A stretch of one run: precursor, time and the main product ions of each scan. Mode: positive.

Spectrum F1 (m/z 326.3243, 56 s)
MZ;height
103.077;14
105.069;7
109.103;12
111.116;8
113.129;8
117.090;8
130.047;7
145.082;9
151.151;12
153.124;10
159.141;10
201.185;8
205.102;10
206.137;5
241.216;7
265.245;7
266.252;7
267.264;8
268.264;6
285.279;100
286.283;12
287.032;7
297.905;9
303.287;15
304.298;16

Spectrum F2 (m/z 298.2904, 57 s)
MZ;height
105.069;7
109.105;15
115.076;8
168.146;7
172.072;7
177.163;9
183.097;6
234.099;7
239.239;16
255.270;6
257.247;100
258.251;31
259.267;6
264.235;8
275.256;15
276.261;15
281.241;5

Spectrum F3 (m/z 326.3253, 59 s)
MZ;height
89.062;7
102.996;8
109.102;11
125.127;7
138.137;7
139.113;12
151.111;7
167.091;8
209.095;8
225.191;7
229.209;7
233.218;7
241.219;9
260.885;7
265.257;10
266.032;7
267.271;14
268.274;5
269.278;7
281.088;7
285.278;100
286.284;28
287.315;8
297.997;7
303.289;12
304.287;6
317.205;7
323.181;8

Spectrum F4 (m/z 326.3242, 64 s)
MZ;height
95.088;8
107.024;6
115.074;6
117.090;7
135.117;6
163.162;7
166.087;8
168.141;9
187.169;7
193.195;6
199.171;8
201.189;14
213.070;7
213.122;7
213.186;6
215.198;6
233.207;6
243.233;7
247.245;8
249.259;16
265.250;7
267.270;13
268.268;12
285.278;100
286.282;14
295.768;6
303.289;16
304.287;5

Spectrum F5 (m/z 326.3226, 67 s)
MZ;height
90.069;7
96.085;7
107.084;7
109.102;15
117.092;6
123.116;10
124.117;6
125.093;6
130.972;6
132.112;8
137.131;13
139.148;8
149.134;7
151.148;6
173.156;7
187.177;7
188.176;7
213.124;6
229.215;7
235.049;7
249.101;7
249.258;7
267.268;18
278.066;8
285.279;100
286.282;34
303.288;28
304.294;17

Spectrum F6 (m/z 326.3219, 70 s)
MZ;height
103.071;6
109.100;8
110.100;7
119.036;7
121.064;6
123.119;15
137.133;8
145.122;7
163.151;9
181.123;7
183.151;8
199.171;6
201.188;6
205.103;7
211.144;7
219.207;6
227.078;5
229.212;7
247.246;7
265.251;14
267.267;22
268.273;9
283.257;6
284.295;5
285.278;100
286.280;17
303.289;15
304.297;6

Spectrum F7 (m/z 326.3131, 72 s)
MZ;height
95.086;7
96.947;7
103.077;7
107.082;7
109.099;7
123.114;9
124.047;8
127.038;6
137.073;7
137.131;6
153.166;7
165.166;7
186.155;7
195.053;8
215.200;5
233.118;7
249.254;15
261.119;8
267.266;14
268.270;15
285.278;100
286.284;22
303.287;27
304.297;6

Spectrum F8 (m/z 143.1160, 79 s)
MZ;height
97.099;43
99.076;48
107.085;50
108.090;70
111.041;45
112.086;43
115.052;86
116.064;100
117.057;50
118.047;91
118.064;43
121.062;43
125.094;39
127.047;50
130.054;52
141.094;52
141.115;43

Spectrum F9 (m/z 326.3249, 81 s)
MZ;height
97.101;10
109.103;11
115.079;6
123.119;10
125.096;6
125.132;7
133.080;6
135.125;6
141.167;6
151.150;6
179.182;6
182.039;6
200.171;6
201.186;7
207.205;6
210.114;7
211.112;6
215.193;6
247.231;8
250.257;10
267.267;25
268.273;8
284.276;7
285.279;100
286.282;39
287.288;8
303.288;34
304.297;10

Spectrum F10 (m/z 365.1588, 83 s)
MZ;height
130.070;66
146.061;69
146.995;86
163.090;76
177.002;83
205.098;69
207.109;76
235.116;72
243.102;45
294.145;100
338.209;66
357.809;76

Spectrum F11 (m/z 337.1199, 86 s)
MZ;height
162.054;70
183.102;59
203.093;74
223.095;70
228.112;70
285.135;100
296.130;78
319.109;70

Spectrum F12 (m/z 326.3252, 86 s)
MZ;height
95.084;8
103.077;7
111.114;7
123.116;6
136.929;6
139.108;6
163.154;8
164.148;6
182.165;8
187.173;13
193.159;7
194.208;7
197.228;9
221.119;6
230.219;6
239.026;6
243.233;7
249.256;10
267.267;22
268.007;7
268.267;8
279.091;6
283.262;5
285.279;100
286.283;26
303.288;29
304.290;17
317.293;6

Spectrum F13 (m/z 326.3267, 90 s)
MZ;height
113.023;6
123.118;7
137.132;5
138.137;7
155.176;7
192.006;6
193.201;6
228.100;6
238.989;5
249.260;15
261.126;6
267.176;4
267.268;12
268.118;6
268.268;6
269.284;5
285.278;100
286.283;10
290.129;6
303.288;25
312.144;5
317.300;6

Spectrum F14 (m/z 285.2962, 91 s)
MZ;height
93.065;44
95.087;44
109.103;43
113.059;43
115.076;44
122.108;46
123.118;46
135.114;70
139.110;56
140.111;43
149.130;63
154.135;48
159.139;39
163.153;54
171.137;46
177.161;76
187.167;70
198.195;43
205.182;41
215.202;100
223.206;43
229.222;48
239.150;61
242.066;44
244.245;43
248.884;41
252.195;41
276.150;43

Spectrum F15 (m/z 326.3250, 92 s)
MZ;height
111.119;10
116.068;5
123.114;6
149.135;4
151.149;5
159.136;5
178.160;6
201.180;5
229.215;5
231.173;5
234.142;6
239.130;5
247.234;5
249.258;12
261.241;5
265.265;6
267.265;25
285.236;7
285.279;100
286.279;20
287.312;5
303.286;11
304.290;4
306.156;5

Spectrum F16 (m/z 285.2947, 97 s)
MZ;height
95.088;37
96.089;31
103.074;100
104.079;32
107.085;32
111.117;53
115.074;28
117.091;64
121.102;40
123.118;31
125.095;31
129.088;31
135.116;71
145.122;48
149.130;40
151.165;36
154.130;31
159.138;48
165.097;29
171.133;47
187.175;29
201.182;31
204.057;32
209.196;32
233.112;29
243.233;33
257.103;31
264.070;29

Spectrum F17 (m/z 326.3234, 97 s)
MZ;height
93.065;5
95.084;5
97.101;5
109.103;8
111.118;13
116.077;5
131.077;5
131.106;5
139.108;5
151.146;5
153.127;7
166.162;5
171.173;5
174.154;5
177.116;5
178.981;5
223.203;5
229.214;5
233.203;5
237.231;5
267.267;16
282.082;6
283.258;5
285.279;100
286.282;28
288.084;5
303.289;24
304.295;8

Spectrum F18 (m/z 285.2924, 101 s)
MZ;height
95.086;53
96.087;36
101.063;39
103.078;100
109.101;97
111.043;44
111.121;42
115.072;41
117.089;70
121.102;46
123.076;42
125.096;59
135.115;36
139.110;92
145.122;42
169.150;36
187.171;76
188.905;42
195.178;61
198.111;37
201.191;42
215.199;42
229.214;47
239.146;61
242.050;37
277.022;39
283.149;51
283.269;41

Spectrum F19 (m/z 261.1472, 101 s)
MZ;height
116.069;34
124.950;41
129.074;33
130.054;36
132.104;41
138.088;33
155.064;38
195.070;40
198.114;100
203.056;34
221.039;33
244.122;64
245.122;40
246.091;33

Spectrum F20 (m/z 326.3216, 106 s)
MZ;height
125.134;13
129.099;7
138.062;7
140.964;7
141.158;7
153.120;7
156.076;7
164.151;7
183.151;8
191.175;8
213.130;10
215.203;5
230.234;7
249.253;8
265.251;7
267.269;22
271.098;8
273.135;8
279.108;8
285.277;100
286.278;12
287.287;8
291.112;7
303.288;13
310.099;8

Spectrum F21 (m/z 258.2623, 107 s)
MZ;height
97.064;24
101.058;24
103.076;26
107.090;26
109.064;31
109.099;38
117.090;20
133.083;93
134.094;24
139.115;23
151.093;20
163.151;39
173.151;36
177.121;30
179.116;24
195.124;29
197.125;29
212.017;30
216.113;25
217.961;25
219.201;24
223.065;23
239.145;100
241.162;27

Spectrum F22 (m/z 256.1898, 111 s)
MZ;height
100.014;6
103.075;10
111.080;8
129.063;8
130.051;9
131.104;11
133.085;51
134.090;7
145.121;8
147.077;10
151.095;20
153.132;12
159.076;8
159.136;7
163.146;7
168.926;7
177.112;18
179.116;6
184.988;7
187.167;6
195.123;7
196.121;6
201.180;12
213.926;9
220.212;6
239.150;100
240.150;8
241.156;7

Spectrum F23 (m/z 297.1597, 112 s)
MZ;height
101.061;7
103.073;10
105.033;7
111.112;8
117.088;7
118.943;7
120.079;10
123.112;8
125.096;8
129.061;7
129.099;14
137.066;8
137.131;7
149.063;8
166.087;14
167.073;10
169.055;7
170.064;7
182.071;8
195.031;9
195.117;7
217.078;7
239.236;25
241.197;8
257.247;100
258.248;8
262.106;7
275.257;22

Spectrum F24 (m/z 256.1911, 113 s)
MZ;height
89.059;7
102.066;6
103.075;9
117.090;8
118.092;6
123.057;9
129.065;9
130.050;5
131.058;7
133.086;59
134.089;5
145.123;5
148.077;5
151.093;11
152.095;7
175.118;5
177.112;24
187.174;5
195.123;12
195.170;8
196.124;5
209.009;7
209.080;5
217.993;8
219.196;7
239.148;100
240.156;11
240.232;5

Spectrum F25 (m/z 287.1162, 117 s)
MZ;height
101.063;12
103.076;16
107.088;13
129.102;16
130.048;19
131.108;15
135.113;16
149.126;18
150.053;12
152.029;17
155.083;14
159.003;12
159.071;12
159.135;12
163.148;14
165.051;12
186.158;13
187.177;19
195.176;13
201.183;13
204.015;17
219.203;12
223.164;13
238.236;12
242.072;13
270.074;41
283.881;13
285.277;100

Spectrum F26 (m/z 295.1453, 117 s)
MZ;height
104.057;7
107.085;9
119.954;9
120.080;51
123.118;10
125.050;8
130.049;8
136.076;8
140.043;7
153.127;9
166.086;100
167.094;7
173.159;7
179.071;7
181.064;7
186.093;9
224.050;7
232.100;8
246.070;8
251.148;7
255.236;7
257.247;39
259.115;9
267.123;8
272.793;9
275.257;14
278.104;22
279.137;8

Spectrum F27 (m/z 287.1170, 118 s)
MZ;height
109.100;22
110.107;14
111.114;13
112.081;12
117.092;12
120.072;12
123.053;27
125.043;13
129.095;13
133.028;13
135.118;12
137.059;14
139.059;12
139.110;18
157.158;14
163.146;14
167.173;12
172.179;14
177.166;12
195.059;12
197.089;13
215.205;17
242.094;14
243.229;13
270.071;44
285.063;13
285.166;17
285.278;100

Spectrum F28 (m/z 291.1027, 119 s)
MZ;height
105.034;12
105.055;7
111.044;13
112.081;8
115.008;8
118.047;9
118.090;7
119.049;9
120.081;11
123.044;59
139.038;100
140.040;7
147.044;16
148.051;7
151.111;7
165.054;15
166.064;8
169.047;14
190.988;7
205.087;8
207.065;24
209.115;7
213.014;7
213.107;7
233.112;7
248.129;7
249.189;7
273.075;11

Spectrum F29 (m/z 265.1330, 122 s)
MZ;height
91.053;10
101.070;8
102.053;5
103.055;4
105.069;4
109.098;5
114.053;4
116.072;3
120.079;5
129.065;31
130.025;4
130.050;100
131.052;14
136.076;16
137.087;4
137.134;3
138.090;4
147.076;28
166.095;4
167.087;4
179.979;4
202.086;8
219.114;7
232.087;4
247.109;6
248.091;7
248.129;10
251.034;4

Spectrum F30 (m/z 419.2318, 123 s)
MZ;height
110.070;33
123.042;23
129.104;23
131.052;20
133.062;29
136.077;48
171.098;23
182.086;22
187.095;22
205.098;21
213.133;28
227.095;23
231.124;47
239.153;40
255.103;22
272.127;21
291.084;100
319.138;22
322.146;24
373.191;23
390.446;22
401.210;35
401.783;25
402.461;23
413.811;30
416.765;23
416.908;25
417.192;31

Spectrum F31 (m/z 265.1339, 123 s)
MZ;height
91.052;8
101.073;6
102.054;6
111.116;6
116.068;5
127.072;5
129.066;25
130.050;100
131.053;5
136.076;25
147.076;15
148.079;8
158.062;6
175.089;5
188.930;5
202.086;6
207.062;5
219.114;8
221.092;6
223.015;5
248.089;10
248.163;5
263.131;6

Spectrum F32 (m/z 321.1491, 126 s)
MZ;height
132.103;5
134.075;5
136.073;5
143.121;5
156.098;5
157.059;12
159.006;5
160.919;5
162.003;5
162.999;5
169.125;5
171.099;100
172.103;24
173.127;11
175.122;5
177.087;6
189.994;5
194.141;6
195.031;5
197.125;5
210.160;5
235.171;7
238.064;5
243.137;5
246.179;6
278.152;5
297.027;6
311.193;5

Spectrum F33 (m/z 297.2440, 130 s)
MZ;height
89.059;2
99.084;1
107.069;2
116.070;1
117.090;5
121.102;1
131.106;2
133.086;62
143.028;1
149.116;8
150.119;3
151.097;2
168.089;1
175.096;2
176.872;1
177.112;39
180.088;1
195.122;6
221.138;8
225.024;1
239.148;7
239.237;2
257.247;8
258.253;1
265.164;2
275.257;2
283.121;1
283.176;100

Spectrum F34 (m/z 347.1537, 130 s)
MZ;height
99.042;14
102.044;7
109.983;9
110.035;23
117.019;8
125.060;31
127.038;8
127.055;9
135.977;8
139.037;13
153.054;34
154.062;13
170.054;8
171.097;10
185.081;100
186.084;15
186.118;12
187.086;9
193.046;9
195.084;8
203.036;8
214.118;14
250.005;8
251.088;8
267.071;10
271.105;8
330.102;8
345.111;8

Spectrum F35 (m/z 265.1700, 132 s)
MZ;height
97.099;6
100.076;9
100.969;6
103.053;30
109.103;6
114.053;7
115.053;8
116.071;46
118.086;27
119.086;6
120.080;100
121.080;14
130.047;7
131.051;12
147.077;8
147.961;7
152.027;7
157.078;7
167.093;9
221.094;10
222.093;7
230.118;12
231.118;12
242.050;7
242.905;7
247.147;18
248.083;9
263.138;14

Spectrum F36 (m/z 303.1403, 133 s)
MZ;height
94.040;5
109.064;5
115.053;5
115.074;6
116.060;6
121.064;8
122.036;9
123.081;5
130.062;5
136.074;19
137.059;100
138.062;18
139.094;6
147.079;5
152.065;5
176.949;5
181.070;5
185.053;5
197.055;5
213.096;5
215.088;5
225.095;5
241.902;5
245.116;5
273.115;8
284.126;5
285.113;5
285.275;8

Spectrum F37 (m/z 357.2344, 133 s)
MZ;height
105.034;20
107.084;20
116.070;20
129.104;41
131.982;19
133.092;18
163.004;18
163.075;72
185.092;32
195.082;20
199.109;44
201.125;95
202.119;21
209.078;90
210.082;19
215.136;51
229.118;100
235.074;21
239.149;42
240.132;19
281.171;21
285.045;18
308.714;21
310.162;18
341.180;38
342.184;25
353.225;18
354.856;20

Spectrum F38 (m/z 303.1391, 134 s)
MZ;height
101.069;7
117.034;6
122.035;20
129.101;6
136.076;22
137.060;100
138.067;12
143.078;7
143.123;6
149.061;7
153.070;7
155.126;6
156.071;7
157.084;8
167.057;6
169.063;6
170.063;6
181.048;6
183.046;6
185.114;6
187.171;6
198.064;6
216.110;6
225.080;8
228.031;7
267.126;7
273.110;15
285.127;8

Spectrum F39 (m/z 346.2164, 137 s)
MZ;height
95.014;8
105.034;9
107.051;8
125.062;8
133.086;58
134.087;18
135.044;8
135.092;9
153.055;12
154.059;14
159.093;8
177.111;28
185.080;84
186.083;8
186.122;10
188.122;8
214.118;15
215.104;18
221.140;29
230.122;9
239.145;14
247.125;15
283.175;20
293.118;8
327.202;100
328.203;29
329.202;8
344.225;8

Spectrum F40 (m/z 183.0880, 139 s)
MZ;height
91.056;25
109.062;25
110.036;27
112.038;24
112.996;33
117.038;27
126.045;35
127.972;27
135.049;25
137.062;30
139.052;53
139.075;28
140.047;32
141.957;72
145.017;25
148.055;30
149.063;29
153.055;100
155.010;27
159.968;33
161.063;29
163.028;22
163.073;24
164.067;25
165.089;25
167.112;28
181.045;29
181.083;70

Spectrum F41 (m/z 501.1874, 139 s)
MZ;height
84.081;87
95.061;100
111.072;79
120.084;79
126.036;92
129.063;92
155.062;87
159.084;100
170.059;92
182.095;87
196.099;96
211.109;87
218.043;96
219.093;79
245.139;100
255.079;79
259.112;83
266.126;83
281.138;83
289.080;83
305.099;79
311.059;96
311.098;79
415.293;83
420.177;92
464.083;92
494.738;83
498.227;92

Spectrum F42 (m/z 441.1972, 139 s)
MZ;height
110.069;100
114.034;64
128.982;58
163.111;73
185.172;61
187.103;67
195.084;58
212.039;61
215.105;73
229.056;73
234.142;61
239.078;64
247.129;58
253.168;70
266.188;73
289.073;58
308.693;64
332.167;67
353.658;79
355.729;67
377.096;58
394.006;61
422.217;88
425.184;73
427.101;58
438.883;70
439.102;82

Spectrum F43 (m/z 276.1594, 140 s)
MZ;height
102.055;6
111.081;22
112.083;7
116.073;8
129.104;6
130.052;24
148.060;100
149.067;13
150.065;6
176.101;6
191.062;7
212.129;14
213.929;7
214.060;6
228.957;7
239.099;6
239.130;6
240.119;5
241.129;9
245.085;10
257.244;6
258.135;38
258.252;7
259.142;6

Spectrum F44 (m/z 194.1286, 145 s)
MZ;height
103.054;13
105.032;6
107.049;7
108.030;10
109.083;6
118.062;6
119.086;7
120.080;100
121.084;9
122.053;6
128.051;6
140.003;6
144.043;11
146.062;10
147.059;5
155.119;7
159.013;5
161.104;6
162.059;6
168.980;6
175.074;6

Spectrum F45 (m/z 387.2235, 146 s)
MZ;height
103.055;11
105.068;17
109.064;11
110.071;11
113.059;16
119.085;10
120.081;14
123.077;10
128.065;11
137.099;11
149.100;31
151.080;10
163.108;17
165.127;9
168.061;11
175.076;10
179.134;19
189.126;24
201.128;10
207.139;100
208.142;27
225.143;11
282.112;10
306.125;11
344.137;11
356.900;10
369.191;9
371.225;24

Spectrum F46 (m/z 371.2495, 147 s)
MZ;height
107.049;1
117.087;1
131.070;4
133.086;100
134.090;10
135.100;1
160.098;1
161.114;2
177.112;31
178.118;3
195.121;4
197.119;1
205.101;1
221.137;11
225.045;1
234.075;1
239.148;3
265.170;2
278.076;1
283.176;12
284.181;2
285.181;2
291.143;1
309.182;1
325.168;1
327.203;12
369.181;1
369.700;1

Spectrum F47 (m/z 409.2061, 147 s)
MZ;height
107.069;22
110.069;23
114.074;22
143.116;33
166.091;22
170.101;20
172.069;21
177.169;25
188.116;27
195.170;23
215.104;45
241.040;22
251.107;48
257.170;23
263.083;20
289.107;22
294.197;26
302.675;100
303.177;37
303.691;21
359.888;24
360.194;27
369.693;24
387.150;21
391.115;21
399.709;29
399.737;24
407.191;55

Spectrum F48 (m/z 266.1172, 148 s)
MZ;height
91.053;5
92.053;5
95.088;5
102.055;8
116.061;5
127.027;5
130.049;100
131.055;4
131.086;5
132.059;5
133.062;4
135.080;5
135.118;5
145.051;5
148.060;48
148.946;6
175.076;4
187.079;6
202.102;6
205.095;4
207.133;4
208.058;5
219.128;5
220.097;10
220.989;5
235.992;5
247.250;6
249.112;9

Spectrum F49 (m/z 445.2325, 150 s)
MZ;height
107.085;3
111.044;4
131.083;4
132.101;3
147.080;4
153.110;3
159.117;5
175.076;3
179.122;3
187.112;4
189.090;3
193.087;5
199.115;3
211.111;6
217.121;5
235.131;10
247.132;19
248.133;11
265.143;100
265.228;3
266.146;19
267.146;3
327.128;5
382.170;3
390.211;3
436.732;3
439.245;4
440.838;3

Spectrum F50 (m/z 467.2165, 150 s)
MZ;height
95.049;78
115.085;88
120.082;72
140.052;66
140.069;69
153.053;63
174.099;75
181.104;72
183.030;63
183.154;72
186.109;81
204.120;66
213.081;66
229.152;63
246.150;66
267.153;75
271.137;100
317.049;63
329.679;63
340.183;81
376.258;72
390.713;63
399.721;63
403.710;63
409.068;72
422.262;63
429.816;91
463.261;75

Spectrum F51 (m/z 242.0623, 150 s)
MZ;height
94.993;19
97.028;21
100.021;27
122.011;24
125.029;21
125.063;20
128.013;37
141.092;39
142.076;20
149.044;20
149.098;21
150.052;21
153.085;31
156.009;23
171.041;20
177.977;24
178.051;20
180.006;22
181.010;24
196.060;21
205.133;22
207.132;27
210.128;21
214.051;42
215.059;30
224.037;100
224.136;22
225.040;34

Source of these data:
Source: Homo sapiens
Instrument: maXis
Material: skin swab
Project: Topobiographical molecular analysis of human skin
